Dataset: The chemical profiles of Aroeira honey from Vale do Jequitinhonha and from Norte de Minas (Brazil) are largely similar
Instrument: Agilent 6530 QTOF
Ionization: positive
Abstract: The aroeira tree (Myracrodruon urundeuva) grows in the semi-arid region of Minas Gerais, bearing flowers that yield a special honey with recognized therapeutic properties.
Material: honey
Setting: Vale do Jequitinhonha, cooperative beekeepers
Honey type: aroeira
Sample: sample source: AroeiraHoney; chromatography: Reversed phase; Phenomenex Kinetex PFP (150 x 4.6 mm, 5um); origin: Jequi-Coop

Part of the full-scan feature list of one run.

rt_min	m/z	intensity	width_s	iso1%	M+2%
9.78	240.943	2.7e3	153	-	-
9.78	345.151	1.4e3	5	-	-
9.78	109.066	1.1e3	9	-	-
9.78	477.825	9.8e2	6	-	-
9.78	334.106	3.0e3	8	-	-
9.78	267.118	1.4e3	7	-	-
9.79	349.099	1.9e3	33	-	-
9.79	171.056	1.9e3	4	-	-
9.79	186.148	1.5e3	16	-	-
9.79	533.218	1.3e3	3	-	-
9.79	128.107	1.1e3	16	-	-
9.79	109.076	1.0e3	2	-	-
9.79	111.091	1.0e3	5	-	-
9.80	253.104	2.9e3	3	-	-
9.80	371.124	9.5e2	5	-	-
9.81	261.127	1.6e3	17	-	-
9.81	315.156	1.1e3	4	-	-
9.81	305.151	9.2e2	6	-	-
9.82	141.959	1.5e3	29	-	-
9.82	372.168	1.3e3	5	-	-
9.83	432.281	2.4e3	4	-	-
9.83	331.129	2.1e3	7	-	-
9.83	415.255	2.0e3	5	26	-
9.83	100.932	1.8e3	8	-	-
9.83	297.240	1.4e3	27	-	-
9.83	265.022	1.4e3	7	-	-
9.83	349.142	9.7e2	8	-	-
9.84	309.159	2.8e3	5	30	-
9.84	303.139	1.9e3	9	-	-
9.84	195.094	1.5e3	5	-	-
9.84	137.964	1.2e3	19	-	-
9.84	138.964	1.1e3	18	-	-
9.84	243.114	3.1e3	5	-	-
9.84	367.071	1.3e3	9	-	-
9.84	311.114	1.3e3	6	-	-
9.84	140.958	9.2e2	12	-	-
9.85	127.040	1.2e3	10	-	-
9.85	382.141	1.1e3	7	-	-
9.85	366.149	1.1e3	4	-	-
9.85	213.104	9.8e2	3	-	-
9.86	324.134	3.9e3	4	34	-
9.86	237.105	1.0e3	2	-	-
9.86	134.894	1.0e3	5	-	-
9.87	110.073	1.8e3	3	-	-
9.87	111.010	1.2e3	13	-	-
9.87	229.100	1.2e3	5	-	-
9.87	225.105	1.1e3	6	-	-
9.88	337.096	1.0e3	6	-	-
9.89	273.123	2.5e3	4	-	-
9.89	161.068	2.0e3	4	-	-
9.89	439.184	1.3e3	3	-	-
9.89	264.122	1.2e3	4	-	-
9.89	194.861	1.1e3	3	-	-
9.89	116.933	1.0e3	7	-	-
9.89	112.956	1.7e3	23	-	-
9.89	201.124	1.5e3	19	-	-
9.89	367.068	1.1e3	4	-	-
9.90	128.070	9.7e2	5	-	-
9.90	110.071	9.4e2	4	-	-
9.91	451.214	1.9e3	5	-	-
9.91	145.178	1.3e3	13	-	-
9.91	175.084	1.1e3	6	-	-
9.91	105.034	1.1e3	38	-	-
9.91	104.050	9.4e2	4	-	-
9.92	513.157	3.2e3	3	21	-
9.92	149.060	1.5e3	6	-	-
9.92	123.080	9.8e2	8	-	-
9.93	121.064	3.4e3	5	-	-
9.93	132.102	1.1e3	16	-	-
9.94	131.085	3.7e3	5	-	-
9.94	349.098	2.3e3	3	-	-
9.94	348.104	1.8e3	6	-	-
9.94	145.102	1.4e3	5	-	-
9.94	307.115	1.1e3	4	-	-
9.94	382.148	9.3e2	6	-	-
9.95	118.919	3.0e3	64	-	-
9.95	128.951	2.4e3	45	-	-
9.95	121.100	1.6e3	6	-	-
9.95	172.039	1.4e3	6	-	-
9.95	297.098	1.2e3	9	-	-
9.95	170.120	1.0e3	2	-	-
9.95	135.044	3.6e3	10	-	-
9.95	191.107	3.5e3	4	-	-
9.95	210.118	1.7e3	5	-	-
9.95	265.074	1.4e3	3	-	-
9.95	109.074	1.4e3	7	-	-
9.95	353.303	1.2e3	17	-	-
9.95	152.983	1.0e3	13	-	-
9.95	107.049	9.7e2	8	-	-
9.95	159.085	9.5e2	5	-	-
9.96	149.096	3.4e3	6	-	-
9.96	119.087	1.8e3	3	-	-
9.96	163.112	1.7e3	5	-	-
9.96	308.114	1.3e3	8	-	-
9.96	135.080	1.1e3	12	-	-
9.97	142.122	2.2e3	7	-	-
9.97	167.106	1.8e3	6	-	-
9.97	183.101	1.5e3	8	-	-
9.97	123.117	1.5e3	15	-	-
9.97	125.060	1.1e3	6	-	-
9.97	153.054	1.0e3	8	-	-
9.98	337.090	3.5e3	3	-	-
9.98	352.213	3.3e3	5	-	-
9.98	304.176	3.1e3	4	-	-
9.98	135.084	1.1e3	5	-	-
9.98	518.162	1.0e3	4	-	-
9.99	465.194	1.0e3	5	-	-
9.99	144.101	9.8e2	5	-	-
10.00	360.107	2.3e3	5	-	-
10.00	125.096	1.2e3	11	-	-
10.00	167.068	1.0e3	7	-	-
10.00	308.118	9.6e2	4	-	-
10.00	136.113	1.8e3	7	-	-
10.00	215.126	1.4e3	12	-	-
10.01	267.117	1.4e3	5	-	-
10.01	194.117	1.3e3	23	-	-
10.01	437.230	1.2e3	10	-	-
10.01	110.072	1.0e3	12	-	-
10.01	153.092	9.6e2	13	-	-
10.02	160.074	1.6e3	5	-	-
10.02	124.038	1.1e3	8	-	-
10.03	109.101	3.4e3	6	-	-
10.03	307.143	3.0e3	6	-	-
10.03	158.060	2.9e3	5	-	-
10.03	399.154	1.8e3	4	-	-
10.03	137.097	1.1e3	10	-	-
10.03	513.158	1.0e3	3	-	-
10.03	391.157	1.0e3	6	-	-
10.04	307.146	3.2e3	5	-	-
10.04	309.124	3.1e3	6	-	-
10.04	384.157	2.5e3	4	-	-
10.04	261.124	1.3e3	9	-	-
10.04	388.130	1.1e3	5	-	-
10.04	259.151	1.1e3	8	-	-
10.04	132.081	9.6e2	5	-	-
10.05	399.159	1.8e3	5	-	-
10.05	393.106	1.8e3	5	-	-
10.05	226.143	1.2e3	13	-	-
10.05	310.124	1.1e3	7	-	-
10.05	297.241	1.1e3	3	-	-
10.05	381.145	2.8e3	97	32	-
10.05	134.943	9.6e2	22	-	-
10.06	308.141	1.4e3	6	-	-
10.07	151.075	1.2e3	6	-	-
10.07	373.038	1.2e3	2	-	-
10.08	499.143	2.4e3	3	-	-
10.09	155.033	1.8e3	4	-	-
10.09	147.043	1.2e3	3	-	-
10.09	211.092	1.0e3	15	-	-
10.10	179.070	3.0e3	5	-	-
10.10	209.115	2.9e3	5	-	-
10.10	303.145	1.3e3	18	-	-
10.10	147.045	9.9e2	8	-	-
10.11	367.130	2.6e3	5	-	-
10.11	363.200	2.3e3	5	28	-
10.11	127.037	1.5e3	6	-	-
10.11	110.068	1.4e3	5	-	-
10.11	111.081	1.0e3	3	-	-
10.11	255.109	2.2e3	4	-	-
10.11	445.797	2.1e3	62	-	-
10.11	151.112	1.9e3	5	-	-
10.11	107.050	1.0e3	19	-	-
10.11	388.136	9.5e2	4	-	-
10.11	243.941	9.3e2	32	-	-
10.12	150.092	3.0e3	4	-	-
10.12	413.061	1.4e3	3	-	-
10.12	118.067	9.5e2	12	-	-
10.13	206.082	3.0e3	3	-	-
10.13	132.044	2.8e3	5	-	-
10.13	423.085	2.7e3	4	-	-
10.13	136.076	2.2e3	5	-	-
10.13	362.197	2.0e3	5	-	-
10.13	133.064	1.8e3	5	-	-
10.13	176.073	1.8e3	3	-	-
10.13	367.075	1.6e3	5	-	-
10.13	265.027	1.2e3	5	-	-
10.13	365.106	1.1e3	12	-	-
10.13	343.132	1.1e3	5	-	-
10.13	399.072	9.7e2	4	-	-
10.14	148.076	3.0e3	5	-	-
10.14	231.078	2.5e3	5	-	-
10.14	311.113	1.8e3	6	-	-
10.14	162.091	1.7e3	7	-	-
10.14	188.038	1.1e3	4	-	-
10.14	184.006	9.7e2	4	-	-
10.14	204.061	9.6e2	4	-	-
10.14	341.265	9.6e2	14	-	-
10.15	135.082	1.3e3	5	-	-
10.15	377.088	1.2e3	4	-	-
10.15	377.177	1.2e3	8	-	-
10.15	169.078	9.3e2	5	-	-
10.16	342.144	2.4e3	5	-	-
10.16	300.124	1.9e3	5	-	-
10.16	150.128	1.3e3	14	-	-
10.16	315.149	1.1e3	6	-	-
10.16	189.045	9.9e2	6	-	-
10.16	238.047	9.4e2	6	-	-
10.16	314.128	2.6e3	5	-	-
10.16	333.185	2.4e3	15	-	-
10.16	103.054	1.8e3	6	-	-
